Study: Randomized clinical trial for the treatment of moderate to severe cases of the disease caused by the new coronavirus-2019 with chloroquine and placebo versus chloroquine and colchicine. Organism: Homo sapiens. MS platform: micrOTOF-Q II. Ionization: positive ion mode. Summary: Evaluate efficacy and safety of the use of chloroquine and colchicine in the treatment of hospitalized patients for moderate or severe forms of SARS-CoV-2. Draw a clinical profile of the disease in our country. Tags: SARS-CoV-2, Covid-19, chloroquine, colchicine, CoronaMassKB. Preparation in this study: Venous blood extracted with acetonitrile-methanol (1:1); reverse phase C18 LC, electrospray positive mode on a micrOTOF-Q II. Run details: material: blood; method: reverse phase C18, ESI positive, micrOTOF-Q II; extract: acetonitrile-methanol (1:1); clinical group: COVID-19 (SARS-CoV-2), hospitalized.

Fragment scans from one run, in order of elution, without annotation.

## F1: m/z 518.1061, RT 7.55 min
518.1102 / 100
324.0637 / 68
326.0698 / 14
374.8601 / 12
393.2040 / 12
283.0352 / 11
361.9242 / 11
291.1949 / 10
342.0744 / 10
289.2137 / 10
499.9280 / 9
385.9712 / 9
195.2352 / 9
325.0674 / 9
343.0784 / 9
341.1480 / 9
360.0494 / 9
487.7881 / 9
307.1616 / 9
344.0620 / 9
441.9608 / 8
290.0911 / 8
386.0741 / 8
97.0053 / 8
364.8607 / 7
500.2924 / 7
103.0686 / 7
353.3387 / 7
496.2033 / 7
128.9800 / 7
332.0512 / 7
277.8653 / 6
365.9835 / 6
297.0445 / 6
459.0948 / 6
277.0617 / 6

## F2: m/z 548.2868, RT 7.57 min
485.2480 / 100
117.0857 / 86
133.0769 / 83
481.8608 / 75
103.0378 / 72
350.0211 / 72
366.8011 / 72
426.9156 / 69
438.9551 / 67
531.2610 / 67
363.2215 / 66
442.9382 / 66
546.1570 / 66
297.2009 / 63
371.1199 / 63
274.9431 / 61
432.8576 / 59
316.1111 / 58
470.8702 / 58
529.8394 / 58
410.8166 / 53
424.9983 / 53
447.0543 / 53
356.2907 / 52
383.2169 / 52
345.9051 / 50
473.9344 / 48
307.1158 / 47
339.2262 / 47
295.1756 / 44
410.9750 / 44
313.1126 / 42
419.6941 / 42
322.1682 / 41
454.8306 / 41
390.9619 / 37

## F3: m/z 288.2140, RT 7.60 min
288.2153 / 100
85.0213 / 8
286.0851 / 7
127.1102 / 4
91.0673 / 4
87.0277 / 3
119.0729 / 3
87.8959 / 3
109.0940 / 3
113.9784 / 3
285.7509 / 3
99.9966 / 3
116.0622 / 2
134.8405 / 2
260.0655 / 2
116.0254 / 2
99.0850 / 2

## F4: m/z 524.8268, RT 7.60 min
291.0454 / 100
318.0193 / 46
124.9883 / 45
353.1115 / 43
353.2002 / 42
292.1259 / 40
389.7763 / 37
435.9781 / 37
306.1145 / 36
243.0801 / 35
294.2010 / 34
454.9810 / 34
471.2662 / 34
478.0882 / 34
133.0886 / 33
372.9204 / 33
393.9691 / 32
330.0627 / 31
390.8972 / 31
309.1875 / 30
313.8258 / 30
322.8889 / 30
324.0104 / 30
411.1574 / 30
468.0842 / 30
418.9621 / 29
485.2838 / 29
196.2016 / 28
351.1352 / 28
478.2086 / 28
352.9439 / 27
459.2586 / 25
289.0552 / 24
452.2068 / 24
172.9683 / 23
326.9118 / 23

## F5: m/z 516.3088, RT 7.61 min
324.0621 / 100
289.1049 / 49
342.0847 / 38
297.0581 / 33
486.8702 / 30
103.0485 / 28
319.0121 / 27
406.7983 / 27
295.0441 / 26
360.1260 / 26
404.1147 / 26
285.1533 / 25
359.0388 / 24
459.1929 / 22
272.0108 / 22
360.8745 / 21
325.0850 / 21
353.2225 / 21
352.9246 / 20
109.0369 / 18
328.8783 / 17
110.0645 / 17
332.8484 / 17
421.2243 / 17
470.6959 / 17
377.9037 / 16
278.0470 / 15
298.1119 / 15
335.3147 / 15
281.7657 / 14
338.1322 / 14
314.8789 / 13
436.8082 / 13
296.0455 / 12
365.9473 / 12
472.1654 / 11

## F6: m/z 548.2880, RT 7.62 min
103.0360 / 100
532.2698 / 87
548.2839 / 68
411.9073 / 63
135.0776 / 61
446.9445 / 61
545.2951 / 58
313.0508 / 50
51.9231 / 46
356.1812 / 46
357.2815 / 46
305.8874 / 44
256.0373 / 43
376.0860 / 43
531.2848 / 41
319.1631 / 40
323.1263 / 40
411.3184 / 39
485.2392 / 39
503.3141 / 39
512.9711 / 38
430.2427 / 37
321.1811 / 36
392.9624 / 36
163.9715 / 35
309.9156 / 35
390.9446 / 35
447.8797 / 35
531.9633 / 33
302.8830 / 32
397.9636 / 32
281.1795 / 31
356.3433 / 31
495.8123 / 31
277.1541 / 30
488.0481 / 30

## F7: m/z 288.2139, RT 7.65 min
288.2134 / 100
286.0843 / 7
91.0466 / 4
118.0653 / 4
127.0182 / 4
116.0380 / 3
231.2089 / 3
259.0551 / 1

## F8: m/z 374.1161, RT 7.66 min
341.1273 / 100
342.1438 / 50
107.0691 / 48
273.0539 / 46
372.0748 / 37
150.0529 / 34
314.9713 / 34
259.0419 / 32
94.0604 / 30
333.0092 / 28
260.0336 / 27
295.1908 / 27
274.1642 / 25
340.1101 / 25
298.0785 / 24
314.1012 / 24
275.0593 / 23
195.0779 / 19
297.0453 / 18
354.0389 / 16
359.0982 / 16
266.0814 / 16
313.2081 / 11
237.1051 / 10
257.0225 / 8
371.8965 / 8

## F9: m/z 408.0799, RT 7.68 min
304.0299 / 100
332.0726 / 90
408.0858 / 66
286.0284 / 62
258.0367 / 52
334.0575 / 47
364.0450 / 44
288.0285 / 35
306.0317 / 33
314.0570 / 26
354.0118 / 26
352.1430 / 25
342.1683 / 25
311.0018 / 24
317.8685 / 21
98.0727 / 20
363.0549 / 20
348.0026 / 20
260.0307 / 18
351.0272 / 18
315.0440 / 17
316.0457 / 17
362.9210 / 14
389.1948 / 13
58.0208 / 8
101.0922 / 7
285.8005 / 7
287.1169 / 7
270.9702 / 7
284.9838 / 6
305.1728 / 6
124.9752 / 6
297.2603 / 6
308.2165 / 6
306.7861 / 5
314.6827 / 5

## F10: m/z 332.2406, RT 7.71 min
286.1811 / 100
115.9601 / 58
285.2050 / 58
124.0144 / 52
273.1619 / 51
283.1071 / 45
95.0781 / 43
269.1632 / 43
256.1296 / 28
286.9954 / 9

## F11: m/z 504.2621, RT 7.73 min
103.0333 / 100
326.0901 / 89
328.0954 / 71
313.8716 / 61
459.0344 / 52
504.2549 / 51
269.1770 / 49
409.2759 / 46
339.1590 / 42
389.0253 / 41
437.8548 / 41
487.2301 / 39
300.1355 / 37
280.1344 / 33
323.8830 / 33
426.1054 / 32
472.9525 / 32
474.8901 / 31
488.2299 / 30
488.0701 / 28
339.9368 / 27
324.9268 / 26
383.8070 / 24
445.1585 / 24
283.1771 / 22
367.7307 / 22
419.0422 / 22
354.0103 / 20
291.7174 / 19
442.0607 / 19
450.9248 / 18
463.1544 / 16
501.0340 / 15
439.1360 / 14
399.1151 / 13
451.1560 / 13

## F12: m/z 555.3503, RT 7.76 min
323.2024 / 100
341.2084 / 79
305.1934 / 61
281.1934 / 46
342.2061 / 36
324.2018 / 28
293.2302 / 27
553.0727 / 25
306.2012 / 21
353.2416 / 21
535.2562 / 21
397.9970 / 17
451.8494 / 17
105.0645 / 16
115.0620 / 16
117.0863 / 16
107.0869 / 15
161.0916 / 15
387.9395 / 15
95.0804 / 14
278.0267 / 14
324.0599 / 14
396.0540 / 14
451.2419 / 14
311.1920 / 13
410.1759 / 13
532.3309 / 13
453.2108 / 13
276.0931 / 13
103.0434 / 13
159.1339 / 13
381.0548 / 13
141.0713 / 12
325.0384 / 12
371.2421 / 12
523.0936 / 12

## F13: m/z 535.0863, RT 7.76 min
359.0560 / 100
535.0899 / 48
313.0506 / 44
109.0445 / 27
361.0504 / 24
341.0431 / 21
360.0671 / 15
342.0426 / 12
342.1718 / 12
323.2064 / 11
110.0495 / 9
362.0871 / 9
133.0807 / 9
344.1869 / 8
339.1994 / 7
289.9611 / 7
314.0526 / 7
430.2804 / 6
101.0213 / 6
105.0413 / 6
117.0901 / 6
328.1750 / 6
329.2130 / 6
381.2067 / 6
501.1998 / 6
358.0681 / 6
241.9085 / 5
327.9244 / 5
472.8589 / 5
359.2754 / 5
496.9044 / 5
326.1322 / 5
379.8848 / 5
415.8401 / 5
451.8875 / 5
273.0985 / 5

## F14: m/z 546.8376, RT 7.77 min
103.0385 / 100
485.2460 / 90
293.0950 / 53
109.0611 / 42
487.9506 / 40
299.9091 / 34
521.9014 / 34
532.1874 / 33
446.8246 / 32
467.9325 / 32
531.3685 / 32
123.0834 / 31
275.9901 / 31
417.1552 / 31
435.9413 / 31
376.0147 / 30
415.8865 / 30
323.1911 / 28
369.2131 / 28
411.2267 / 28
429.2209 / 28
454.9471 / 28
104.0479 / 27
325.0028 / 27
435.8157 / 27
470.9233 / 27
134.0240 / 26
310.0334 / 26
375.8880 / 26
369.0936 / 25
380.9698 / 25
346.0097 / 24
431.1215 / 24
354.8706 / 23
545.2772 / 23
506.8954 / 22

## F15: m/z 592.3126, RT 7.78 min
592.3135 / 100
575.3013 / 45
103.0367 / 41
272.1617 / 26
391.9772 / 25
415.2034 / 23
453.8939 / 23
281.8016 / 19
279.1368 / 19
435.8758 / 19
473.9294 / 19
530.8600 / 19
406.0829 / 17
466.9417 / 17
522.8177 / 17
290.8927 / 17
328.9223 / 17
106.0659 / 16
472.9235 / 16
478.9823 / 16
444.8213 / 16
120.0797 / 15
177.0880 / 15
367.1989 / 15
478.1486 / 15
578.2853 / 15
494.1701 / 14
303.8857 / 14
322.1405 / 14
454.8302 / 14
526.9119 / 14
413.2700 / 13
529.2891 / 13
344.8390 / 10
525.9160 / 10
214.7852 / 9

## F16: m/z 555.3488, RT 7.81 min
293.1837 / 100
323.1911 / 93
535.2595 / 78
311.1886 / 62
107.0761 / 51
396.0373 / 40
305.1842 / 36
136.0764 / 33
377.0282 / 33
453.2157 / 31
288.1172 / 31
324.0406 / 29
126.0061 / 29
341.1841 / 29
461.9928 / 28
501.9069 / 28
279.1899 / 27
455.8339 / 26
326.0663 / 26
359.0479 / 25
366.1637 / 25
339.0697 / 24
100.0150 / 24
490.9108 / 24
518.2342 / 22
541.3896 / 22
135.0668 / 22
332.8838 / 22
400.0055 / 22
363.1803 / 21
408.0665 / 21
420.1724 / 21
454.8871 / 21
290.1577 / 21
409.2377 / 21
223.1113 / 20

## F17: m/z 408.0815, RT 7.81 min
304.0335 / 100
362.0444 / 82
306.0411 / 76
408.0819 / 71
287.0211 / 58
286.0215 / 56
97.0658 / 34
258.0551 / 33
288.0137 / 31
406.3143 / 31
305.2600 / 28
332.0489 / 26
259.0390 / 25
305.0262 / 24
334.0348 / 24
347.0512 / 21
163.0577 / 19
368.7931 / 17
388.1372 / 16
260.0355 / 13
287.8566 / 10
334.7404 / 10
285.9098 / 9
346.3469 / 9
287.1581 / 8
302.7435 / 7
289.8474 / 6
302.8899 / 5

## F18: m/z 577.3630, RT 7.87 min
344.1782 / 100
327.1545 / 45
109.0364 / 22
381.0690 / 19
341.0602 / 15
399.0952 / 12
388.1629 / 10
402.0887 / 9
339.0648 / 8
346.0092 / 7
265.1415 / 7
575.1263 / 7
489.9482 / 7
103.0335 / 6
383.0800 / 6
296.2426 / 6
554.9510 / 6
151.0675 / 5
517.1981 / 5
429.0191 / 5
327.2856 / 5
488.7642 / 5
136.1066 / 5
414.9928 / 5
461.8604 / 5
263.8263 / 5
323.1897 / 5
399.2136 / 5
438.0395 / 5
437.8592 / 4
485.2766 / 4
420.9790 / 4
480.9006 / 4
261.0104 / 4
500.6540 / 4
105.0777 / 4

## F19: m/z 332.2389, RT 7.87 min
319.0556 / 100
287.1265 / 85
314.1788 / 85
120.0731 / 79
323.6757 / 74
121.9398 / 53
275.2036 / 47
329.7040 / 47
329.3906 / 41
273.1928 / 38
330.6889 / 29
274.3403 / 21
291.7077 / 21

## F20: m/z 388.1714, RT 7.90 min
327.1572 / 100
328.1597 / 19
296.1444 / 10
107.0527 / 7
130.0515 / 7
345.1894 / 6
346.0171 / 6
105.0659 / 6
131.0377 / 6
254.0897 / 6
280.0967 / 6
263.1064 / 6
284.1068 / 6
266.9917 / 6
309.1724 / 6
151.0647 / 5
297.1243 / 5
189.0908 / 5
280.9989 / 5
128.0591 / 5
373.1972 / 5
337.0295 / 4

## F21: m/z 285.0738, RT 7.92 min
285.0766 / 100
257.0824 / 7
154.0331 / 5
118.0564 / 5
91.0471 / 4
119.0659 / 4
98.9992 / 3
255.0288 / 3
89.0345 / 3
259.1258 / 3
140.0260 / 3
204.1066 / 3
104.0394 / 2
269.0416 / 2
105.0280 / 2
283.3557 / 2
144.0606 / 1
116.0541 / 1
190.8967 / 1
258.0131 / 1

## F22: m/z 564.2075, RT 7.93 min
344.1827 / 100
327.1562 / 49
345.1842 / 25
281.1079 / 10
328.1539 / 10
151.0738 / 8
370.1530 / 6
297.1108 / 6
346.1876 / 5
312.1172 / 5

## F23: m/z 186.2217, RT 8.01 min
130.1507 / 100
117.0989 / 48
130.9754 / 30
109.0975 / 25

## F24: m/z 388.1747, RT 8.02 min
327.1590 / 100
107.0465 / 70
289.8413 / 54
159.0428 / 45
101.0583 / 43
121.0581 / 43
145.9761 / 43
311.0292 / 43
133.0894 / 41
324.1503 / 40
370.1056 / 40
143.0603 / 38
327.9637 / 38
279.0419 / 35
342.1165 / 35
280.1031 / 34
105.0664 / 31
297.1709 / 31
371.2111 / 28
116.0657 / 27
312.1344 / 27
254.9312 / 25
280.8918 / 24
350.1786 / 24
371.0467 / 24
328.6608 / 23
273.2296 / 16

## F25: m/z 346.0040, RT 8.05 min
302.0156 / 100
112.1052 / 57
97.0675 / 31
258.0420 / 30
344.1644 / 25
117.9668 / 22
327.1789 / 21
136.0686 / 20
112.9826 / 19
169.0015 / 18
195.0191 / 17
171.0143 / 17
303.0109 / 16
99.0866 / 16
111.1049 / 16
134.9908 / 14
260.0368 / 13
280.1169 / 13
286.0443 / 12
343.0519 / 12
270.8433 / 11
111.9372 / 10
283.9787 / 8
302.8325 / 7
301.2004 / 6
98.0168 / 6
197.7939 / 5
302.2305 / 5
301.8766 / 4

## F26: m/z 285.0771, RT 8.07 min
285.0774 / 100
116.0452 / 6
257.0976 / 5
103.0489 / 4
117.0559 / 4
104.0464 / 4
126.0170 / 3
255.1100 / 3
77.9244 / 3
154.0617 / 2
228.9776 / 2
91.0460 / 2
109.1191 / 2
131.0526 / 2
127.8448 / 1

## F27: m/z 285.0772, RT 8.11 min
285.0738 / 100
243.0458 / 5
259.0829 / 5
143.0606 / 4
155.0378 / 3
118.0751 / 3
206.1392 / 3
138.0102 / 3
244.9922 / 3
91.0479 / 3
153.0214 / 3
257.0876 / 2
150.0098 / 2
117.0515 / 2
103.0605 / 1
108.9149 / 1
199.2310 / 1
119.0216 / 1

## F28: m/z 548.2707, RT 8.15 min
339.1942 / 100
357.2008 / 67
321.1772 / 40
303.1631 / 33
279.1701 / 33
485.2480 / 32
103.0327 / 30
113.0193 / 26
295.1713 / 24
293.1534 / 21
297.1789 / 21
159.0845 / 16
135.0765 / 15
319.1674 / 15
335.2130 / 14
302.0048 / 14
408.9558 / 14
497.9559 / 14
119.0787 / 14
305.1764 / 14
143.0767 / 13
342.0751 / 13
265.1481 / 13
117.0700 / 12
315.8859 / 12
308.8689 / 12
464.9338 / 12
273.1280 / 12
541.3113 / 12
330.9297 / 11
355.1975 / 11
340.2439 / 11
313.0797 / 10
346.0746 / 10
431.8640 / 10
322.2792 / 10

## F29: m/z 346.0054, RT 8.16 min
302.0185 / 100
112.0964 / 31
111.0961 / 18
172.0189 / 16
197.1962 / 14
267.2017 / 14
287.9840 / 14
131.9278 / 13
293.0200 / 12
263.1880 / 12
150.9492 / 12
299.0483 / 10

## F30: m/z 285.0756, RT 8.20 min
285.0754 / 100
118.0604 / 7
125.0076 / 7
117.0546 / 4
165.0650 / 4
119.0715 / 4
138.0068 / 3
217.7879 / 3
257.0760 / 2
133.0768 / 2
276.8241 / 2
257.2740 / 2
126.9153 / 1
104.0431 / 1
127.0380 / 1
116.9657 / 1
223.0864 / 1

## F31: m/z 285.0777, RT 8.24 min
285.0757 / 100
117.0471 / 6
257.0803 / 4
118.0611 / 4
142.0381 / 3
92.0473 / 3
125.0315 / 3
100.9958 / 3
154.0412 / 3
242.0547 / 2
255.0662 / 1
258.0737 / 1
257.8105 / 1
257.3006 / 1

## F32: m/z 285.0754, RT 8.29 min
285.0723 / 100
127.0086 / 6
114.0008 / 4
243.0565 / 3
118.0598 / 3
269.1164 / 3
271.0227 / 3
91.0521 / 3
259.1031 / 2
170.9722 / 1
257.0770 / 1
173.9379 / 1

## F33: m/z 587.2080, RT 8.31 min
411.1571 / 100
415.8779 / 67
409.9274 / 55
557.0304 / 49
405.0631 / 42
550.9929 / 41
401.9300 / 40
98.0673 / 39
546.0427 / 39
348.0546 / 38
421.7986 / 37
545.8173 / 37
316.9082 / 36
132.9936 / 35
457.2311 / 35
470.0276 / 35
543.8878 / 34
432.9019 / 32
536.9097 / 32
571.1417 / 32
509.0795 / 29
423.8427 / 28
452.8446 / 27
269.9289 / 26
407.8747 / 26
486.9199 / 25
430.5158 / 24
466.1548 / 24
434.9038 / 23
265.9868 / 22
383.8117 / 20
448.5059 / 20
291.9109 / 18
343.1786 / 17
312.3542 / 15
465.3978 / 15

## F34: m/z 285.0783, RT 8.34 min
118.0895 / 100
257.0796 / 81
117.0557 / 53
119.0922 / 49
131.9678 / 42
241.0340 / 38
256.0574 / 34
258.0909 / 33
129.9470 / 24
73.9787 / 18

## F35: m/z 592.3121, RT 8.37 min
103.0354 / 100
408.9871 / 39
388.0602 / 37
293.1620 / 31
351.9548 / 31
345.1687 / 29
395.9276 / 29
479.5721 / 29
316.9760 / 28
434.9660 / 28
338.0723 / 27
431.9840 / 26
310.0399 / 25
486.0417 / 25
503.8211 / 25
529.3191 / 25
576.3025 / 25
344.8035 / 24
470.8391 / 24
298.2209 / 24
387.0240 / 23
575.2838 / 23
363.0251 / 22
353.3284 / 22
429.2271 / 22
487.9384 / 21
530.2709 / 20
549.8578 / 20
290.9529 / 20
442.0373 / 20
450.9843 / 20
281.1072 / 18
412.1490 / 18
465.0235 / 18
478.9835 / 17
427.2603 / 15

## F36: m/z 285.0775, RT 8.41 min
257.0863 / 100
165.0633 / 98
259.0899 / 92
92.0527 / 71
91.0487 / 60
249.0790 / 54
117.0743 / 53
194.1120 / 53
128.0190 / 48
120.0538 / 43
227.1208 / 42
143.0607 / 41
267.1386 / 31
255.0836 / 28
163.0672 / 19
116.9318 / 18
234.0711 / 16
154.0510 / 11

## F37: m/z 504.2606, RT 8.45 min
441.2143 / 100
326.0739 / 78
401.9895 / 65
301.0892 / 59
103.0318 / 57
343.0895 / 52
327.1639 / 51
115.9814 / 47
343.9112 / 45
313.1267 / 44
371.9937 / 43
396.8421 / 42
421.7389 / 42
423.8258 / 42
96.0613 / 41
355.1928 / 39
416.8073 / 39
344.9091 / 38
345.9930 / 38
362.0989 / 38
270.0713 / 36
409.3399 / 36
284.9598 / 35
296.1695 / 35
459.9100 / 35
488.2155 / 34
301.8762 / 33
397.2068 / 33
405.9649 / 32
415.8802 / 32
131.0414 / 31
457.8255 / 31
502.0967 / 31
291.0095 / 29
323.1661 / 29
410.1642 / 29

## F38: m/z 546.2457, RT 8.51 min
335.1898 / 100
531.2557 / 56
170.0861 / 44
123.1078 / 42
302.0097 / 40
318.1632 / 40
462.9924 / 39
346.0006 / 38
353.9924 / 35
484.9555 / 32
104.0666 / 31
515.3039 / 31
109.0594 / 31
145.0767 / 30
320.7626 / 29
346.8992 / 29
303.1535 / 29
394.9275 / 29
103.0358 / 27
169.1199 / 27
275.8610 / 27
323.1655 / 27
351.1827 / 27
465.9917 / 27
111.8868 / 26
302.1186 / 26
318.8729 / 26
324.0047 / 26
441.8256 / 26
463.9909 / 26
228.7587 / 24
281.0862 / 24
325.0793 / 24
374.1701 / 24
404.8058 / 24
413.9196 / 24

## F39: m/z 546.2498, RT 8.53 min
335.1840 / 100
336.1816 / 52
197.0768 / 46
531.2535 / 46
307.2319 / 19
353.0980 / 18
512.1221 / 18
346.0081 / 18
354.9790 / 18
451.0611 / 17
317.1622 / 17
347.1326 / 17
346.9039 / 16
463.8963 / 16
279.1548 / 16
515.8140 / 16
106.0328 / 16
108.0663 / 16
460.9716 / 16
123.0785 / 15
475.1737 / 15
268.0656 / 15
299.9058 / 15
411.2034 / 15
447.3463 / 15
485.2617 / 15
493.2406 / 14
385.1958 / 14
389.1200 / 14
423.2557 / 14
460.2732 / 14
387.9285 / 13
442.8735 / 13
304.1514 / 13
396.9615 / 13
462.1134 / 13

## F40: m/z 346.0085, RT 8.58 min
302.0158 / 100
323.0046 / 31
109.0539 / 26
114.9337 / 26
97.0651 / 24
282.1070 / 23
291.8276 / 23
233.0548 / 22
105.0261 / 22
99.0930 / 21
133.9799 / 20
318.0883 / 20
116.9580 / 19
145.0130 / 19
328.2027 / 18
282.1829 / 17
284.0281 / 14
287.0921 / 14
310.1219 / 6
114.8776 / 5
101.0024 / 4
